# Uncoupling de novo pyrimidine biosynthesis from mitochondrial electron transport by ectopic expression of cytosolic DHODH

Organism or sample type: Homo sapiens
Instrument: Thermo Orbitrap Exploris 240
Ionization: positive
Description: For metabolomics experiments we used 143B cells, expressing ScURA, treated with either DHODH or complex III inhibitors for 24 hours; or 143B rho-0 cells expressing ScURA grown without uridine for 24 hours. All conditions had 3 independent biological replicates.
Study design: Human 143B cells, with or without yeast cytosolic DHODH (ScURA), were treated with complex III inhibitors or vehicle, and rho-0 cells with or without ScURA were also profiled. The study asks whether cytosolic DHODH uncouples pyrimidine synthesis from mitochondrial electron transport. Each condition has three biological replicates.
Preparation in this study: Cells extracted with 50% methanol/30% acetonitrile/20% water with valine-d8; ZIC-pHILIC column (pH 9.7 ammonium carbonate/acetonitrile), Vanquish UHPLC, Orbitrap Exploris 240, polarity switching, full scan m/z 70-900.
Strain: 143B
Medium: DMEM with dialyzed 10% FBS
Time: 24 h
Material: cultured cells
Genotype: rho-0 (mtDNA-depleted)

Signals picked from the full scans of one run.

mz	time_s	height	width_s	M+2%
132.105	279	7.9e5	11	-
132.106	279	2.7e5	5	-
86.098	279	1.6e5	13	-
86.099	279	5.6e4	9	-
291.070	280	2.5e5	14	-
307.044	281	9.1e4	13	-
269.088	281	8.0e4	19	-
405.110	283	7.9e4	10	-
150.053	283	5.4e4	13	-
194.022	284	3.2e5	13	-
150.055	284	1.2e5	10	-
176.038	284	1.1e5	27	-
188.035	285	5.9e4	13	-
150.054	286	1.2e5	8	-
150.063	286	5.4e4	19	-
151.058	287	1.8e5	17	-
361.146	287	8.5e4	14	-
227.064	287	8.5e4	26	-
270.145	287	5.7e4	27	-
374.037	287	4.9e4	8	-
148.043	288	1.1e5	17	-
190.107	289	8.6e5	15	-
102.055	289	1.5e5	19	-
407.160	289	9.5e4	13	-
104.053	290	9.8e5	19	5
280.090	290	1.1e5	20	-
151.055	290	7.4e4	15	-
139.050	292	5.1e5	7	-
150.055	292	1.1e5	9	-
258.108	292	2.3e5	24	-
388.190	292	1.4e5	19	-
166.053	292	1.3e5	15	-
496.053	292	5.0e4	22	-
310.140	293	1.2e5	20	-
304.010	294	2.6e5	22	-
140.054	295	6.1e4	21	-
315.159	296	1.2e5	44	-
157.061	296	7.7e4	22	-
377.011	296	6.1e4	23	-
361.037	298	5.7e5	19	-
203.004	298	3.1e5	24	-
383.019	298	2.9e5	24	-
541.052	298	6.0e4	19	-
300.981	299	5.1e4	27	-
213.123	300	1.4e5	83	-
415.096	300	5.6e4	25	-
594.107	301	1.2e5	23	-
362.040	301	7.2e4	19	-
139.050	303	7.5e5	17	-
159.092	303	6.0e5	7	-
414.092	303	4.5e5	27	-
147.076	303	7.8e4	28	-
409.187	304	2.4e5	12	-
206.094	304	1.0e5	15	-
286.176	304	8.4e4	18	-
175.087	304	4.9e4	21	-
416.185	305	2.8e5	16	-
227.079	306	2.6e5	16	-
243.053	306	1.4e5	15	-
342.202	306	1.3e5	29	-
443.229	306	1.2e5	14	-
146.060	306	1.1e5	16	-
170.060	306	9.8e4	15	-
221.092	306	9.4e4	16	-
130.065	306	6.8e4	22	-
189.068	306	5.7e4	14	-
218.092	306	8.0e4	15	-
431.169	306	5.3e4	15	-
249.061	307	3.7e5	18	-
407.094	307	1.4e5	16	-
205.092	307	8.0e4	16	-
177.087	307	6.9e4	27	-
219.076	307	4.9e4	15	-
98.071	310	1.8e5	5	-
227.114	310	1.1e5	19	-
429.076	310	6.2e4	15	-
261.144	311	1.5e5	43	-
174.095	311	7.1e4	24	-
384.180	311	6.5e4	17	-
85.076	312	7.2e5	5	-
103.087	312	3.6e5	5	-
101.071	312	9.8e4	6	-
190.107	313	9.6e5	15	-
295.129	313	6.4e4	37	-
224.986	313	5.7e4	15	-
173.092	315	9.2e5	23	-
286.661	317	5.3e4	24	-
244.093	319	1.1e5	15	-
128.954	319	6.2e4	17	-
194.048	320	4.5e5	32	-
266.075	320	9.1e4	16	-
322.188	321	8.1e4	24	-
112.051	322	6.2e4	17	-
256.059	325	5.2e4	32	-
127.050	327	2.9e5	22	-
156.991	327	1.3e5	4	-
220.118	327	7.0e4	5	-
266.013	327	6.3e4	49	-
216.030	327	6.2e4	28	-
240.095	329	8.6e4	18	-
